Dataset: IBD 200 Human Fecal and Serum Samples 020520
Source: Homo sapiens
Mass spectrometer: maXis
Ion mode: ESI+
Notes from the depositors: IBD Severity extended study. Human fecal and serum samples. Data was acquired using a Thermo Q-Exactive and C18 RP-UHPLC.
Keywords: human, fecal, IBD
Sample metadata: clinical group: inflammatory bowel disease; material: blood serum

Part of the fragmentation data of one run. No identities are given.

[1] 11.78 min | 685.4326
mass:90.9749, rel_int:4 | mass:237.1049, rel_int:4 | mass:279.1215, rel_int:3 | mass:293.1102, rel_int:3 | mass:295.1488, rel_int:5 | mass:311.1081, rel_int:3 | mass:353.1540, rel_int:3 | mass:369.1861, rel_int:3 | mass:623.3311, rel_int:3 | mass:683.5729, rel_int:3 | mass:685.4264, rel_int:100

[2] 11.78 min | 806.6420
mass:146.9818, rel_int:12 | mass:184.0719, rel_int:100 | mass:185.0745, rel_int:4 | mass:621.4703, rel_int:7 | mass:622.4614, rel_int:3 | mass:625.5114, rel_int:10 | mass:626.5082, rel_int:4 | mass:670.6004, rel_int:4 | mass:672.6175, rel_int:14 | mass:673.6217, rel_int:7 | mass:745.4707, rel_int:6 | mass:746.4590, rel_int:5 | mass:749.4974, rel_int:10 | mass:750.5112, rel_int:3 | mass:804.5309, rel_int:6 | mass:806.6338, rel_int:35

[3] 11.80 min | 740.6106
mass:90.9757, rel_int:10 | mass:158.9672, rel_int:5 | mass:184.0730, rel_int:9 | mass:312.6866, rel_int:5 | mass:367.1628, rel_int:5 | mass:670.6038, rel_int:19 | mass:671.6073, rel_int:12 | mass:672.6101, rel_int:100 | mass:673.6147, rel_int:35 | mass:674.6226, rel_int:13 | mass:681.4901, rel_int:6

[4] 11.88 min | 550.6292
mass:121.0608, rel_int:71 | mass:158.9644, rel_int:88 | mass:205.0818, rel_int:75 | mass:219.0990, rel_int:77 | mass:279.1203, rel_int:77 | mass:291.1540, rel_int:74 | mass:293.1297, rel_int:93 | mass:298.3410, rel_int:70 | mass:323.1361, rel_int:87 | mass:349.1917, rel_int:82 | mass:482.0152, rel_int:71 | mass:547.3439, rel_int:100 | mass:548.5997, rel_int:73

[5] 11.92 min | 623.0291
mass:103.0116, rel_int:10 | mass:132.9860, rel_int:9 | mass:231.0736, rel_int:9 | mass:269.9861, rel_int:9 | mass:287.9438, rel_int:9 | mass:291.9342, rel_int:10 | mass:331.9505, rel_int:12 | mass:381.1843, rel_int:11 | mass:393.9642, rel_int:12 | mass:413.9734, rel_int:12 | mass:449.1995, rel_int:9 | mass:477.2475, rel_int:9 | mass:477.9854, rel_int:24 | mass:539.9999, rel_int:82 | mass:541.0109, rel_int:12 | mass:558.0094, rel_int:29 | mass:621.2780, rel_int:12 | mass:623.0238, rel_int:100

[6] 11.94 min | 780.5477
mass:86.0962, rel_int:13 | mass:146.9805, rel_int:64 | mass:184.0717, rel_int:24 | mass:465.2324, rel_int:5 | mass:478.3151, rel_int:3 | mass:575.4930, rel_int:23 | mass:576.4993, rel_int:11 | mass:577.5076, rel_int:3 | mass:597.4769, rel_int:73 | mass:598.4775, rel_int:28 | mass:599.4852, rel_int:6 | mass:721.4652, rel_int:59 | mass:722.4692, rel_int:32 | mass:723.4712, rel_int:7 | mass:780.5377, rel_int:100

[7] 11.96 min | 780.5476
mass:86.0964, rel_int:17 | mass:146.9803, rel_int:67 | mass:184.0720, rel_int:26 | mass:239.2324, rel_int:2 | mass:465.2317, rel_int:6 | mass:575.4946, rel_int:26 | mass:576.5025, rel_int:13 | mass:577.5095, rel_int:4 | mass:597.4760, rel_int:67 | mass:598.4783, rel_int:27 | mass:599.4819, rel_int:7 | mass:721.4659, rel_int:64 | mass:722.4684, rel_int:24 | mass:723.4795, rel_int:8 | mass:780.5378, rel_int:100

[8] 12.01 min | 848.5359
mass:146.9772, rel_int:5 | mass:575.5015, rel_int:3 | mass:597.4777, rel_int:7 | mass:598.4871, rel_int:4 | mass:721.4633, rel_int:20 | mass:722.4712, rel_int:14 | mass:723.4672, rel_int:4 | mass:780.5392, rel_int:100 | mass:781.5412, rel_int:36 | mass:782.5448, rel_int:13

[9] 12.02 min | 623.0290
mass:186.9600, rel_int:6 | mass:193.0784, rel_int:8 | mass:195.0944, rel_int:7 | mass:237.1416, rel_int:8 | mass:331.9479, rel_int:6 | mass:393.9621, rel_int:8 | mass:395.9618, rel_int:8 | mass:413.9706, rel_int:7 | mass:415.9781, rel_int:10 | mass:475.9851, rel_int:15 | mass:477.9835, rel_int:23 | mass:539.9973, rel_int:66 | mass:541.0028, rel_int:21 | mass:558.0114, rel_int:13 | mass:619.4131, rel_int:10 | mass:621.3050, rel_int:8 | mass:621.4025, rel_int:8 | mass:623.0233, rel_int:100

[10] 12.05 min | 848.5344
mass:146.9809, rel_int:8 | mass:575.4977, rel_int:4 | mass:597.4761, rel_int:16 | mass:598.4868, rel_int:7 | mass:721.4667, rel_int:28 | mass:722.4689, rel_int:13 | mass:780.5399, rel_int:100 | mass:781.5435, rel_int:45 | mass:782.5483, rel_int:16 | mass:848.5272, rel_int:3

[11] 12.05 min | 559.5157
mass:158.9651, rel_int:8 | mass:169.0828, rel_int:8 | mass:197.0773, rel_int:5 | mass:237.1122, rel_int:7 | mass:519.2562, rel_int:12 | mass:557.4073, rel_int:5 | mass:557.4925, rel_int:6 | mass:559.5083, rel_int:100

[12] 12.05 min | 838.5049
mass:146.9800, rel_int:26 | mass:184.0731, rel_int:29 | mass:651.5187, rel_int:26 | mass:652.5267, rel_int:24 | mass:721.4709, rel_int:19 | mass:722.4625, rel_int:13 | mass:775.5085, rel_int:28 | mass:776.5116, rel_int:20 | mass:776.5807, rel_int:15 | mass:777.5789, rel_int:15 | mass:780.5382, rel_int:100 | mass:781.5437, rel_int:28 | mass:782.5460, rel_int:16 | mass:834.5793, rel_int:49 | mass:835.5813, rel_int:42 | mass:835.6499, rel_int:16 | mass:836.6622, rel_int:13 | mass:838.4990, rel_int:18

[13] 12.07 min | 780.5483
mass:86.0968, rel_int:9 | mass:146.9812, rel_int:44 | mass:184.0725, rel_int:30 | mass:465.2328, rel_int:2 | mass:575.4943, rel_int:19 | mass:576.5000, rel_int:6 | mass:577.5004, rel_int:2 | mass:597.4786, rel_int:57 | mass:598.4810, rel_int:22 | mass:599.4841, rel_int:5 | mass:721.4670, rel_int:54 | mass:722.4701, rel_int:23 | mass:723.4736, rel_int:7 | mass:780.5396, rel_int:100

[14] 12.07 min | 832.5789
mass:86.0963, rel_int:10 | mass:146.9805, rel_int:18 | mass:184.0732, rel_int:6 | mass:627.5246, rel_int:10 | mass:647.4937, rel_int:9 | mass:648.4996, rel_int:3 | mass:649.5062, rel_int:54 | mass:650.5111, rel_int:23 | mass:651.5197, rel_int:9 | mass:652.5899, rel_int:4 | mass:771.4834, rel_int:9 | mass:773.4987, rel_int:54 | mass:774.4996, rel_int:31 | mass:775.5106, rel_int:8 | mass:776.5139, rel_int:5 | mass:776.5751, rel_int:6 | mass:830.5548, rel_int:15 | mass:832.5703, rel_int:100

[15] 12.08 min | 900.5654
mass:146.9801, rel_int:5 | mass:649.5135, rel_int:15 | mass:650.5197, rel_int:4 | mass:721.4833, rel_int:6 | mass:722.4718, rel_int:6 | mass:771.4819, rel_int:5 | mass:773.5006, rel_int:35 | mass:774.4965, rel_int:8 | mass:775.5047, rel_int:6 | mass:780.5360, rel_int:24 | mass:781.5340, rel_int:11 | mass:830.5563, rel_int:16 | mass:831.5669, rel_int:7 | mass:832.5694, rel_int:100 | mass:833.5714, rel_int:52 | mass:834.5790, rel_int:25 | mass:835.5734, rel_int:10 | mass:835.6570, rel_int:10

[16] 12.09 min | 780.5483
mass:86.0966, rel_int:8 | mass:146.9808, rel_int:57 | mass:184.0721, rel_int:42 | mass:185.0747, rel_int:2 | mass:465.2318, rel_int:3 | mass:575.4963, rel_int:21 | mass:576.4995, rel_int:7 | mass:577.5059, rel_int:3 | mass:597.4775, rel_int:65 | mass:598.4823, rel_int:27 | mass:599.4847, rel_int:6 | mass:721.4668, rel_int:71 | mass:722.4699, rel_int:29 | mass:723.4778, rel_int:8 | mass:780.5406, rel_int:100

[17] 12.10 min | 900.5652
mass:86.0969, rel_int:6 | mass:146.9800, rel_int:6 | mass:325.0019, rel_int:10 | mass:649.5041, rel_int:8 | mass:650.5101, rel_int:7 | mass:762.4908, rel_int:6 | mass:773.5015, rel_int:23 | mass:780.5455, rel_int:22 | mass:781.5395, rel_int:10 | mass:830.5642, rel_int:10 | mass:831.5616, rel_int:6 | mass:832.5739, rel_int:100 | mass:833.5763, rel_int:42 | mass:834.5838, rel_int:15 | mass:835.5926, rel_int:6 | mass:835.6576, rel_int:13 | mass:836.6500, rel_int:6 | mass:900.5551, rel_int:6

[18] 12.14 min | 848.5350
mass:146.9816, rel_int:6 | mass:597.4808, rel_int:12 | mass:598.4854, rel_int:4 | mass:721.4678, rel_int:23 | mass:722.4726, rel_int:9 | mass:780.5413, rel_int:100 | mass:781.5431, rel_int:45 | mass:782.5484, rel_int:15 | mass:783.5571, rel_int:3

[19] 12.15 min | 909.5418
mass:226.9514, rel_int:59 | mass:283.0165, rel_int:100 | mass:294.9410, rel_int:10 | mass:362.9229, rel_int:57 | mass:430.9088, rel_int:85 | mass:498.8961, rel_int:41 | mass:566.8829, rel_int:35 | mass:627.5231, rel_int:9 | mass:634.8632, rel_int:19 | mass:649.5072, rel_int:18 | mass:650.5110, rel_int:10 | mass:702.8525, rel_int:14 | mass:721.4623, rel_int:13 | mass:780.5443, rel_int:61 | mass:781.5413, rel_int:32 | mass:832.5783, rel_int:10 | mass:907.5228, rel_int:15 | mass:909.5341, rel_int:55

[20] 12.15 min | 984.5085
mass:226.9494, rel_int:6 | mass:721.4666, rel_int:8 | mass:722.4711, rel_int:3 | mass:780.5417, rel_int:100 | mass:781.5442, rel_int:46 | mass:782.5520, rel_int:18 | mass:783.5706, rel_int:5 | mass:848.5280, rel_int:17 | mass:849.5311, rel_int:7

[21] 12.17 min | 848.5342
mass:146.9827, rel_int:7 | mass:575.5073, rel_int:3 | mass:597.4855, rel_int:7 | mass:721.4759, rel_int:24 | mass:722.4783, rel_int:12 | mass:723.4805, rel_int:3 | mass:780.5480, rel_int:100 | mass:781.5518, rel_int:43 | mass:782.5594, rel_int:16 | mass:848.5292, rel_int:4

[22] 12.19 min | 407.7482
mass:86.0972, rel_int:36 | mass:125.0016, rel_int:35 | mass:157.0161, rel_int:15 | mass:163.0166, rel_int:65 | mass:165.0220, rel_int:12 | mass:170.9959, rel_int:17 | mass:184.0748, rel_int:100 | mass:185.0131, rel_int:33 | mass:189.0065, rel_int:28 | mass:193.0532, rel_int:12 | mass:199.0013, rel_int:24 | mass:199.0249, rel_int:14 | mass:211.0266, rel_int:14 | mass:225.0457, rel_int:12 | mass:239.0567, rel_int:17 | mass:334.1729, rel_int:25 | mass:335.1636, rel_int:32 | mass:337.1695, rel_int:24

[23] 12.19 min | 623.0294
mass:331.9537, rel_int:5 | mass:351.9613, rel_int:5 | mass:353.9599, rel_int:4 | mass:373.9686, rel_int:3 | mass:391.9764, rel_int:3 | mass:393.9717, rel_int:9 | mass:413.9803, rel_int:9 | mass:415.9780, rel_int:4 | mass:455.9896, rel_int:13 | mass:457.9829, rel_int:6 | mass:475.9959, rel_int:15 | mass:477.9884, rel_int:29 | mass:478.9956, rel_int:5 | mass:540.0062, rel_int:65 | mass:541.0061, rel_int:8 | mass:558.0175, rel_int:21 | mass:623.0334, rel_int:100

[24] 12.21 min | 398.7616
mass:86.0980, rel_int:9 | mass:125.0019, rel_int:6 | mass:163.0167, rel_int:9 | mass:181.0272, rel_int:4 | mass:184.0732, rel_int:5 | mass:295.1968, rel_int:9 | mass:313.2089, rel_int:7 | mass:319.1957, rel_int:100 | mass:320.1993, rel_int:23 | mass:321.2066, rel_int:5 | mass:331.2191, rel_int:5 | mass:337.2057, rel_int:89 | mass:338.2101, rel_int:15 | mass:339.2199, rel_int:4 | mass:355.2147, rel_int:4

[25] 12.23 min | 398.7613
mass:86.0983, rel_int:15 | mass:125.0020, rel_int:7 | mass:163.0165, rel_int:12 | mass:181.0269, rel_int:4 | mass:184.0759, rel_int:4 | mass:214.9199, rel_int:5 | mass:295.1937, rel_int:6 | mass:313.2032, rel_int:6 | mass:319.1960, rel_int:100 | mass:320.1981, rel_int:23 | mass:321.2039, rel_int:6 | mass:331.2172, rel_int:5 | mass:337.2065, rel_int:97 | mass:338.2087, rel_int:20 | mass:339.2198, rel_int:5 | mass:355.2158, rel_int:7
